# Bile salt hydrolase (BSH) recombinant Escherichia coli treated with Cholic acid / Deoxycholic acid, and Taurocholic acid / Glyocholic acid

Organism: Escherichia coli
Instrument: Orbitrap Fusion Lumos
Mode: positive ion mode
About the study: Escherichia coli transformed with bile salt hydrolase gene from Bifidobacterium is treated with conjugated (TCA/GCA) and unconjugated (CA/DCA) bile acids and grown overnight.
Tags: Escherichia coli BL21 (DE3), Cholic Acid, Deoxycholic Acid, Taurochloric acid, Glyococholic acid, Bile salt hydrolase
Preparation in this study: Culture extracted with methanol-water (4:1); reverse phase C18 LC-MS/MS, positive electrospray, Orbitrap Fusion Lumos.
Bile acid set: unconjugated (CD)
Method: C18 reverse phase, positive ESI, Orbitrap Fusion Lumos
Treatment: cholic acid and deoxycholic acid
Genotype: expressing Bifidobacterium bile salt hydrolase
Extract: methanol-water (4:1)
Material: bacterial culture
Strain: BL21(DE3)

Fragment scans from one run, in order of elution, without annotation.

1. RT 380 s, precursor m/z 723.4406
> 50 % at m/z 244.1304, 440.2529, 723.4440.
10–50 % at m/z 147.0772, 169.1344, 480.3208.
≤ 10 % at m/z 86.0968, 130.0505, 143.1186, 171.1137, 197.1295, 268.1669, 284.1984, 338.2091, 367.2361, 381.2519, 452.3255, 553.3376.

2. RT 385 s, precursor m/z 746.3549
> 50 % at m/z 746.3584.
10–50 % at m/z 217.1347, 244.1669, 682.3600.
≤ 10 % at m/z 84.0811, 129.1029, 130.0869, 147.1136, 167.0824, 195.0775, 226.1563, 259.0761, 292.1309, 328.1345, 356.1296, 411.2053, 475.2037, 488.2897.

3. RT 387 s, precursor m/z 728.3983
> 50 % at m/z 484.2794, 728.4018.
10–50 % at m/z 155.0823, 183.1501, 337.2252, 365.2205.
≤ 10 % at m/z 86.0968, 127.0872, 211.1452, 217.1347, 245.1298, 252.1355, 268.1669, 284.1257, 330.2042, 387.2264, 514.2902, 609.3431.

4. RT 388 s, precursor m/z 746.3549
> 50 % at m/z 746.3583.
10–50 % at m/z 217.1347, 244.1669, 682.3599.
≤ 10 % at m/z 84.0811, 129.1029, 130.0869, 147.1136, 167.0824, 195.0775, 226.1562, 259.0761, 286.1776, 292.1308, 356.1295, 411.2053, 475.2038, 488.2899.

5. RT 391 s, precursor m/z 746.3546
> 50 % at m/z 746.3582.
10–50 % at m/z 217.1347, 244.1668, 682.3598.
≤ 10 % at m/z 84.0811, 110.0718, 129.1028, 147.1135, 167.0824, 195.0775, 211.1452, 226.1562, 251.1516, 259.0760, 286.1776, 292.1307, 488.2894, 496.3158.

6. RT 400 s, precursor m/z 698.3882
> 50 % at m/z 454.2686, 698.3911.
10–50 % at m/z 155.0823, 183.1501, 300.1935, 337.2252, 365.2204.
≤ 10 % at m/z 86.0968, 127.0872, 211.1452, 217.1347, 240.1718, 245.1297, 252.1356, 268.1669, 357.2153, 601.3376, 609.3428.

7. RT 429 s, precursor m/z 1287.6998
> 50 % at m/z 758.4088.
10–50 % at m/z 227.1028, 344.1820, 588.3033.
≤ 10 % at m/z 199.1079, 217.1337, 229.1185, 229.1548, 245.1286, 491.2505, 530.2979.

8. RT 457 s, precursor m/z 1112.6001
> 50 % at m/z 914.4624, 1112.5994.
10–50 % at m/z 217.1334, 455.2654, 583.3242, 781.4609.
≤ 10 % at m/z 120.0806, 195.1127, 245.1283, 332.1452, 342.1812, 358.2125, 427.2705, 442.1932, 472.2919, 486.2711, 555.3293, 682.3926.

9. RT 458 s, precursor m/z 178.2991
> 50 % at m/z 52.9196, 52.9868, 54.0622, 75.9238, 98.9842, 161.2039, 172.9299.

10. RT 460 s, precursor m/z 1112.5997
> 50 % at m/z 914.4625, 1112.5992.
10–50 % at m/z 455.2657, 583.3245, 781.4610.
≤ 10 % at m/z 120.0808, 217.1336, 245.1286, 332.1455, 342.1815, 358.2129, 427.2708, 442.1936, 460.2042, 472.2923, 486.2715, 555.3296, 682.3924.

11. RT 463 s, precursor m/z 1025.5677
> 50 % at m/z 829.4360.
10–50 % at m/z 120.0808, 217.1336, 456.2688, 583.3244, 584.3276, 585.3304, 782.4644, 783.4670, 828.4334.
≤ 10 % at m/z 218.1370, 245.1285, 342.1815, 343.1847, 455.2656, 473.2956, 781.4610, 827.4304.

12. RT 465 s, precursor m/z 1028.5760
> 50 % at m/z 1028.5759.
10–50 % at m/z 783.4668, 784.4698, 829.4359, 830.4387.
≤ 10 % at m/z 120.0807, 217.1335, 218.1369, 245.1284, 342.1814, 343.1846, 456.2688, 457.2714, 584.3275, 585.3303, 586.3329, 782.4644, 828.4333.

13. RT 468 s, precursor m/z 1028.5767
> 50 % at m/z 1028.5754.
10–50 % at m/z 585.3303, 783.4667, 784.4695, 829.4357, 830.4383.
≤ 10 % at m/z 120.0808, 217.1337, 218.1370, 245.1286, 342.1815, 343.1848, 456.2689, 457.2717, 584.3275, 586.3328, 782.4641, 828.4330.

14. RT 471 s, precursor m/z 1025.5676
> 50 % at m/z 829.4359.
10–50 % at m/z 120.0807, 217.1335, 456.2686, 583.3243, 584.3273, 585.3300, 782.4639, 783.4669, 828.4332.
≤ 10 % at m/z 218.1369, 245.1284, 342.1812, 343.1846, 455.2652, 457.2716, 473.2952, 827.4302.

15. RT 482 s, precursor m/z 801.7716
> 50 % at m/z 691.7754.
10–50 % at m/z 148.0794, 229.1545, 440.2507, 606.2553, 682.7864, 713.7894.
≤ 10 % at m/z 148.0706, 148.0747, 148.0842, 148.0886, 148.0930, 172.0478, 212.1030, 217.0818, 392.2005, 669.7775, 677.2733.

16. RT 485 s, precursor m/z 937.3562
> 50 % at m/z 230.1135, 398.1195, 609.1802, 708.2484.
10–50 % at m/z 241.0819, 269.0767, 329.1819, 370.1244, 380.1090, 496.0963, 581.1862.
≤ 10 % at m/z 102.0549, 148.0777, 148.0824, 213.0871, 511.2033, 610.2720, 680.2537.

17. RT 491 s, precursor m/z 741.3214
> 50 % at m/z 167.0824, 195.0774, 381.1579, 496.1853.
10–50 % at m/z 98.0241, 148.0818, 228.1354, 229.1194, 246.1462, 344.1472, 353.1627, 361.1735, 513.2122, 624.2447, 723.3130.
≤ 10 % at m/z 148.0773, 183.1136, 244.0942.

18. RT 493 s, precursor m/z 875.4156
> 50 % at m/z 302.1711.
10–50 % at m/z 197.1285, 340.1505, 411.1876, 574.2512.
≤ 10 % at m/z 136.0756, 157.0971, 185.0921, 205.1183, 225.1232, 284.1604, 383.1928, 465.2343, 546.2561, 875.4125.

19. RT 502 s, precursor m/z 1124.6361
> 50 % at m/z 926.4992, 1124.6366.
10–50 % at m/z 217.1337, 342.1816, 455.2658, 583.3246, 781.4614.
≤ 10 % at m/z 120.0808, 245.1286, 344.1820, 358.2130, 427.2709, 454.2302, 472.2407, 472.2924, 486.2717, 555.3297, 682.3929.

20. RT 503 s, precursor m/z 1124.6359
> 50 % at m/z 928.5049.
10–50 % at m/z 120.0808, 217.1337, 456.2688, 583.3244, 584.3275, 585.3302, 782.4642, 783.4669, 927.5022.
≤ 10 % at m/z 218.1370, 245.1285, 342.1815, 343.1847, 455.2656, 473.2955, 781.4609, 926.4989.

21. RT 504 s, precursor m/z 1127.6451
> 50 % at m/z 1127.6438.
10–50 % at m/z 783.4664, 784.4692, 928.5045, 929.5071.
≤ 10 % at m/z 120.0807, 217.1335, 218.1369, 342.1813, 343.1846, 456.2686, 457.2713, 583.3242, 584.3273, 585.3297, 586.3329, 782.4634, 927.5012.

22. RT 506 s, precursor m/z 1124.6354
> 50 % at m/z 926.4987, 1124.6359.
10–50 % at m/z 217.1336, 342.1814, 455.2656, 583.3243, 781.4610.
≤ 10 % at m/z 120.0807, 245.1285, 344.1818, 358.2127, 427.2707, 454.2299, 472.2404, 472.2922, 486.2713, 555.3293, 682.3925.

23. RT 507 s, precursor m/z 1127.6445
> 50 % at m/z 1127.6436.
10–50 % at m/z 783.4665, 784.4694, 928.5043, 929.5069.
≤ 10 % at m/z 120.0808, 217.1336, 218.1370, 342.1815, 343.1848, 456.2687, 457.2717, 583.3243, 584.3273, 585.3302, 586.3321, 782.4636, 927.5016.

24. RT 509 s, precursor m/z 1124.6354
> 50 % at m/z 926.4984, 1124.6354.
10–50 % at m/z 217.1335, 342.1813, 455.2655, 583.3242, 781.4608.
≤ 10 % at m/z 120.0807, 195.1128, 245.1284, 344.1817, 358.2126, 427.2705, 454.2298, 472.2920, 486.2711, 555.3292, 682.3923.

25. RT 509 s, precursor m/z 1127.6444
> 50 % at m/z 1127.6433.
10–50 % at m/z 783.4661, 784.4692, 928.5044, 929.5069.
≤ 10 % at m/z 120.0807, 217.1335, 245.1284, 342.1814, 343.1846, 456.2684, 473.2947, 583.3246, 584.3275, 585.3295, 586.3333, 782.4635, 927.5018.

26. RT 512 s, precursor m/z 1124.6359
> 50 % at m/z 926.4985, 1124.6355.
10–50 % at m/z 217.1336, 342.1814, 455.2656, 583.3243, 781.4609.
≤ 10 % at m/z 120.0807, 245.1285, 344.1818, 358.2127, 427.2707, 472.2921, 486.2713, 555.3293, 682.3923, 827.4299, 880.5294.

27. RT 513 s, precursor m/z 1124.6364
> 50 % at m/z 928.5048.
10–50 % at m/z 120.0806, 217.1335, 245.1283, 342.1812, 455.2655, 456.2687, 583.3243, 584.3276, 585.3300, 781.4608, 782.4642, 783.4668, 828.4336, 829.4358, 882.5364, 927.5020.
≤ 10 % at m/z 343.1844.

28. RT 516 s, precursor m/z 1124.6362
> 50 % at m/z 1124.6357.
10–50 % at m/z 217.1335, 455.2653, 583.3242, 781.4609, 827.4299, 880.5294, 926.4987.
≤ 10 % at m/z 120.0806, 245.1284, 342.1812, 358.2130, 427.2705, 472.2919, 486.2708, 555.3292, 682.3924, 752.4705.

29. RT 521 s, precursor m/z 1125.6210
> 50 % at m/z 927.4834, 1125.6217.
10–50 % at m/z 342.1816, 455.2657, 556.3138, 584.3082, 782.4453.
≤ 10 % at m/z 120.0807, 148.0745, 148.0794, 148.0844, 148.0939, 217.1335, 245.1284, 344.1817, 427.2708, 487.2552, 683.3788.

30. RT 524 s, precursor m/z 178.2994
> 50 % at m/z 53.9668, 65.9253, 88.9788, 159.9639.

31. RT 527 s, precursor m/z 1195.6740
> 50 % at m/z 1195.6729.
10–50 % at m/z 583.3245, 852.4984, 926.4990.
≤ 10 % at m/z 120.0807, 217.1337, 245.1286, 342.1816, 344.1815, 427.2701, 455.2657, 472.2926, 555.3283, 625.3715, 724.4406, 753.4290, 997.5338, 1025.5651.

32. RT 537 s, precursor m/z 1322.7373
> 50 % at m/z 1322.7358.
10–50 % at m/z 583.3244, 827.4301, 1078.6310.
≤ 10 % at m/z 120.0807, 217.1334, 245.1286, 296.1969, 298.1762, 342.1813, 397.2448, 427.2707, 455.2657, 472.2920, 486.2719, 555.3293, 926.4987, 950.5714.

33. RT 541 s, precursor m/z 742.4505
> 50 % at m/z 742.4539.
10–50 % at m/z 155.0823, 183.1501, 211.1452, 441.3096, 512.2896, 625.3743.
≤ 10 % at m/z 86.0968, 127.0872, 217.1347, 231.1714, 284.1408, 324.2300, 371.2099, 399.2052, 484.2945, 588.3787, 597.3793.

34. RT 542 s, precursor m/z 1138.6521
> 50 % at m/z 1138.6515.
10–50 % at m/z 583.3245, 827.4302, 894.5457, 940.5144.
≤ 10 % at m/z 120.0807, 217.1335, 245.1284, 342.1814, 427.2706, 455.2656, 472.2924, 486.2712, 696.4088, 766.4858, 781.4611, 924.4155, 926.4980.

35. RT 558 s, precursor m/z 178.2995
> 50 % at m/z 51.8973, 80.9171, 96.9505, 146.8982, 159.9642.

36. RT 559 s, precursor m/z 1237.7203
> 50 % at m/z 1237.7196.
10–50 % at m/z 455.2661, 583.3247, 781.4615, 1039.5830.
≤ 10 % at m/z 120.0808, 148.0796, 148.0847, 217.1337, 245.1286, 342.1818, 427.2711, 472.2921, 486.2715, 555.3297, 682.3930, 827.4304, 1106.6250.

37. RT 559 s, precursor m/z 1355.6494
> 50 % at m/z 440.2506.
10–50 % at m/z 148.0807, 148.0857, 212.1029, 229.1546, 516.2086, 534.2198, 583.2503, 647.3041, 803.3214, 916.4051, 1086.5468.
≤ 10 % at m/z 148.0661, 148.0707, 148.0756, 148.0908, 148.0956, 436.1836.

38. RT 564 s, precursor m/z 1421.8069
> 50 % at m/z 1421.8046.
10–50 % at m/z 583.3243, 926.4988.
≤ 10 % at m/z 197.1284, 217.1336, 245.1284, 296.1968, 298.1762, 342.1813, 397.2448, 427.2703, 455.2657, 472.2918, 486.2712, 496.3127, 950.5717, 1025.5668, 1078.6305.

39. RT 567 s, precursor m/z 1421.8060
> 50 % at m/z 1421.8049.
10–50 % at m/z 583.3246, 926.4991, 1078.6299.
≤ 10 % at m/z 148.0818, 157.9757, 197.1285, 217.1336, 245.1287, 298.1763, 342.1814, 397.2450, 427.2709, 455.2659, 472.2921, 555.3298, 950.5724, 1025.5684.

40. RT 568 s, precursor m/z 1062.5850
> 50 % at m/z 638.3511, 848.4517, 852.4832.
10–50 % at m/z 308.1968, 409.2447, 519.2929, 537.3036, 620.3405, 834.4721, 1044.5734.
≤ 10 % at m/z 183.1491, 211.1439, 215.1389, 391.2341, 594.3617, 610.3562, 619.3455, 830.4412.

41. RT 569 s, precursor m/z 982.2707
> 50 % at m/z 338.0986, 537.1661, 733.1196, 846.2036.
10–50 % at m/z 310.1035, 311.1067, 339.1018, 436.0757, 467.1416, 468.1441, 519.1558, 536.1628, 566.1213, 635.1429, 663.0943, 664.0986, 732.1166, 751.1300.

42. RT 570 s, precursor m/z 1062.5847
> 50 % at m/z 854.4888.
10–50 % at m/z 215.1390, 308.1968, 537.3032, 538.3066, 638.3512, 639.3542, 640.3568, 836.4771, 849.4554, 850.4575, 853.4865, 1046.5780.
≤ 10 % at m/z 148.0842, 409.2447, 539.3084, 621.3445, 852.4832.

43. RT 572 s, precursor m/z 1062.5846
> 50 % at m/z 638.3508, 848.4513, 852.4828.
10–50 % at m/z 308.1968, 391.2341, 409.2447, 519.2926, 537.3034, 620.3403, 834.4717, 1044.5730.
≤ 10 % at m/z 183.1491, 215.1390, 294.1812, 594.3613, 610.3559, 619.3450, 830.4404.

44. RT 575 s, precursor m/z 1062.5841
> 50 % at m/z 638.3510, 848.4514, 852.4825.
10–50 % at m/z 409.2450, 519.2929, 537.3037, 620.3407, 834.4711, 1044.5726.
≤ 10 % at m/z 183.1494, 215.1393, 308.1973, 391.2347, 444.2451, 594.3615, 610.3561, 619.3448, 830.4423.

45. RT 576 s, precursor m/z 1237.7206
> 50 % at m/z 1237.7198.
10–50 % at m/z 455.2657, 583.3246, 894.5461, 926.4993.
≤ 10 % at m/z 120.0807, 217.1337, 245.1284, 342.1813, 344.1828, 427.2709, 472.2929, 555.3286, 655.8578, 696.4078, 766.4881, 795.4781, 1025.5671.

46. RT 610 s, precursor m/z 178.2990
> 50 % at m/z 69.0015, 89.9924, 94.9419, 97.0821, 98.9841, 121.0033, 122.8817, 137.8372, 159.9644.

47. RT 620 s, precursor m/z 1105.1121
> 50 % at m/z 991.0461, 991.5477.
10–50 % at m/z 344.1820, 1105.1106.
≤ 10 % at m/z 148.0778, 148.0831, 200.1394, 308.1969, 776.1785, 777.1827, 819.4594, 819.9605, 876.2493, 927.5020, 933.0222, 948.4821, 949.4827, 990.5443.

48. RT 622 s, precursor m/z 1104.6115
> 50 % at m/z 776.1793, 875.2480, 990.5452, 991.0468.
10–50 % at m/z 230.1136, 310.1036, 329.1823, 338.0984, 344.1821, 436.0759, 467.1414, 565.1188, 663.0954, 926.4972, 948.4805, 1104.6100.
≤ 10 % at m/z 148.0802, 818.9579.

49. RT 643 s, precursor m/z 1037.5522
> 50 % at m/z 823.4197.
10–50 % at m/z 148.0686, 148.0737, 148.0789, 148.0844, 148.0894, 148.0945, 215.1388, 283.1288, 380.1819, 465.2719, 493.2657, 576.3030, 594.3145, 704.3619, 722.3698, 779.4295, 805.4089.

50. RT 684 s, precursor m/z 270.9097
> 50 % at m/z 240.2320.
10–50 % at m/z 254.2477.
≤ 10 % at m/z 57.0698, 72.0805, 95.0853, 148.0724, 148.0778, 148.0835, 148.0890, 247.8929.

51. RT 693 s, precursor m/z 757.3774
> 50 % at m/z 344.1819.
10–50 % at m/z 148.0761, 148.0819, 227.1025, 267.1339.
≤ 10 % at m/z 148.0603, 148.0654, 148.0709, 148.0875, 148.0929, 148.0984, 148.1033, 183.1123, 199.1077, 229.1187, 326.1718, 414.2028, 741.2122.

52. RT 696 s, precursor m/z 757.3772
> 50 % at m/z 344.1818.
10–50 % at m/z 199.1078, 227.1026, 267.1338, 414.2022.
≤ 10 % at m/z 183.9151, 229.1185, 277.0515, 343.0591, 353.4268, 377.0893, 435.8311, 462.0310, 511.2554.

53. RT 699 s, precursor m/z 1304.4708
> 50 % at m/z 649.2467, 976.2953, 977.3870, 1075.3629.
10–50 % at m/z 230.1134, 329.1820, 340.1505, 391.1615, 520.2044, 538.2148, 636.1904, 762.3301, 765.2336, 863.2111, 878.3187.
≤ 10 % at m/z 156.1020, 507.1483, 747.2238.

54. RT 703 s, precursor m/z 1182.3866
> 50 % at m/z 520.2040, 636.1915, 747.2236, 863.2109, 932.2324, 1045.3160.
10–50 % at m/z 148.0801, 391.1614, 409.1719, 466.1569, 535.1788, 649.2464, 718.2675, 765.2333, 834.2551, 929.3311, 947.3387, 950.2430.

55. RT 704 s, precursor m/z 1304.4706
> 50 % at m/z 649.2462, 976.2949, 977.3864, 1075.3627.
10–50 % at m/z 230.1135, 329.1821, 391.1614, 520.2036, 538.2150, 636.1916, 667.2563, 762.3310, 765.2341, 863.2114, 878.3177.
≤ 10 % at m/z 156.1021, 747.2235, 879.4116.

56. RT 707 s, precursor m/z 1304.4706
> 50 % at m/z 649.2465, 976.2949, 977.3867, 1075.3625.
10–50 % at m/z 156.1019, 230.1135, 322.1404, 329.1822, 391.1612, 492.2095, 520.2039, 538.2147, 636.1913, 667.2567, 762.3298, 765.2340, 863.2109, 878.3185.

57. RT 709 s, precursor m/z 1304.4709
> 50 % at m/z 976.2950, 1075.3627.
10–50 % at m/z 329.1816, 391.1612, 409.1718, 520.2036, 538.2144, 636.1913, 649.2460, 667.2568, 765.2335, 863.2108, 878.3175, 977.3861.
≤ 10 % at m/z 230.1134, 322.1396, 381.1770, 879.4084.

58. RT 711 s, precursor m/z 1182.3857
> 50 % at m/z 636.1910, 863.2103, 932.2321, 1045.3158.
10–50 % at m/z 391.1609, 466.1567, 520.2036, 535.1779, 649.2455, 667.2565, 718.2672, 747.2233, 765.2334, 816.2436, 834.2545, 929.3287, 947.3396, 950.2429.

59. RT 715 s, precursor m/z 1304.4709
> 50 % at m/z 667.2567, 863.2102, 976.2951, 1075.3630.
10–50 % at m/z 329.1819, 391.1615, 409.1720, 520.2040, 538.2145, 618.1818, 636.1915, 649.2463, 765.2338, 878.3182, 879.4094, 977.3864.
≤ 10 % at m/z 322.1396, 381.1769.

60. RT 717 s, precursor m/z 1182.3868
> 50 % at m/z 747.2233, 863.2105, 932.2319, 1045.3160.
10–50 % at m/z 337.1141, 391.1612, 466.1572, 520.2039, 535.1780, 636.1905, 649.2465, 667.2567, 718.2683, 736.2803, 765.2346, 816.2449, 834.2543, 947.3416.

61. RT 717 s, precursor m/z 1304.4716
> 50 % at m/z 667.2571, 863.2108, 976.2957, 1075.3634.
10–50 % at m/z 230.1137, 322.1405, 329.1825, 381.1774, 391.1617, 409.1725, 520.2041, 538.2142, 636.1918, 649.2471, 765.2339, 878.3182, 977.3872.
≤ 10 % at m/z 879.4086.

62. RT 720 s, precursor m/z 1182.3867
> 50 % at m/z 520.2036, 718.2673, 747.2228, 863.2104, 932.2318, 1045.3160.
10–50 % at m/z 309.1196, 337.1153, 391.1620, 397.1358, 535.1781, 636.1910, 649.2465, 736.2782, 765.2339, 816.2445, 834.2537, 950.2435.

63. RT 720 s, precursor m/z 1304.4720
> 50 % at m/z 863.2119, 976.2953, 1075.3639.
10–50 % at m/z 230.1136, 329.1824, 391.1618, 409.1720, 466.1567, 520.2044, 538.2157, 636.1910, 649.2469, 667.2576, 765.2347, 878.3194, 879.4092, 959.3752, 977.3876.

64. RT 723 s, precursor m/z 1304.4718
> 50 % at m/z 976.2952, 1075.3630.
10–50 % at m/z 230.1136, 329.1821, 409.1725, 520.2045, 538.2145, 564.1343, 636.1911, 649.2468, 667.2570, 747.2234, 765.2338, 863.2109, 878.3177, 959.3765, 977.3863.
≤ 10 % at m/z 879.4116.

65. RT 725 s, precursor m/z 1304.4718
> 50 % at m/z 976.2954, 1075.3634.
10–50 % at m/z 208.0718, 230.1135, 329.1822, 466.1574, 520.2041, 564.1342, 636.1921, 649.2470, 667.2574, 747.2234, 765.2330, 863.2117, 878.3177, 879.4103, 959.3754, 977.3870.

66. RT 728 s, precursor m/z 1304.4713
> 50 % at m/z 976.2953, 1075.3633.
10–50 % at m/z 208.0718, 230.1136, 329.1819, 409.1718, 466.1568, 520.2040, 564.1343, 636.1910, 649.2466, 667.2573, 747.2238, 765.2335, 863.2110, 878.3185, 879.4094, 977.3872.

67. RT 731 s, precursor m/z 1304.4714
> 50 % at m/z 976.2952, 1075.3629.
10–50 % at m/z 230.1134, 329.1819, 397.1352, 409.1719, 466.1574, 520.2042, 564.1343, 636.1908, 649.2462, 667.2570, 747.2225, 765.2332, 863.2106, 878.3173, 959.3745, 977.3858.

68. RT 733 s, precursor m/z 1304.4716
> 50 % at m/z 976.2950, 1075.3624.
10–50 % at m/z 230.1136, 329.1823, 409.1720, 466.1576, 520.2042, 538.2156, 564.1346, 636.1925, 649.2465, 667.2569, 747.2232, 863.2110, 959.3754, 977.3884.
≤ 10 % at m/z 208.0719, 948.2999.

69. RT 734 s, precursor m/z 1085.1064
> 50 % at m/z 344.1819, 583.3243, 926.4982, 1032.6085.
10–50 % at m/z 199.1078, 217.1335, 227.1026, 308.1973, 342.1811, 409.2445, 455.2658, 472.2917, 537.3036, 638.3509, 848.4520, 927.5026, 933.5401, 1033.6118.

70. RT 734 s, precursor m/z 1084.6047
> 50 % at m/z 344.1819, 926.4988, 1032.6077.
10–50 % at m/z 148.0687, 148.0739, 148.0795, 148.0851, 148.0899, 148.0959, 227.1029, 308.1971, 391.2346, 409.2451, 455.2644, 583.3243, 638.3505, 848.4528, 933.5414.

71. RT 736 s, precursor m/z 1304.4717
> 50 % at m/z 976.2948, 1075.3634.
10–50 % at m/z 230.1136, 309.1195, 329.1822, 466.1579, 520.2041, 564.1350, 636.1925, 649.2454, 667.2562, 747.2231, 765.2350, 860.3062, 863.2108, 878.3205, 959.3774, 977.3828.

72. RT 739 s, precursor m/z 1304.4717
> 50 % at m/z 976.2949, 1075.3629.
10–50 % at m/z 208.0719, 329.1813, 339.2374, 447.2558, 466.1574, 564.1342, 636.1919, 649.2455, 667.2596, 747.2216, 762.3287, 765.2322, 846.6146, 863.2108, 878.3227, 977.3876.

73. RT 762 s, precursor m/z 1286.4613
> 50 % at m/z 958.2838.
10–50 % at m/z 148.0682, 148.0736, 148.0790, 148.0847, 148.0902, 148.0955, 230.1133, 329.1822, 466.1572, 520.2052, 618.1801, 649.2468, 747.2222, 845.2004, 860.3102, 959.3732, 1057.3523.

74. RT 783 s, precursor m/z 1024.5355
> 50 % at m/z 539.2866, 583.3242, 652.3705.
10–50 % at m/z 148.0710, 148.0766, 148.0825, 148.0882, 148.0935, 245.1133, 295.1652, 314.1863, 373.1723, 392.2184, 511.2914, 780.4294.
≤ 10 % at m/z 148.0605, 148.0985, 455.2660.
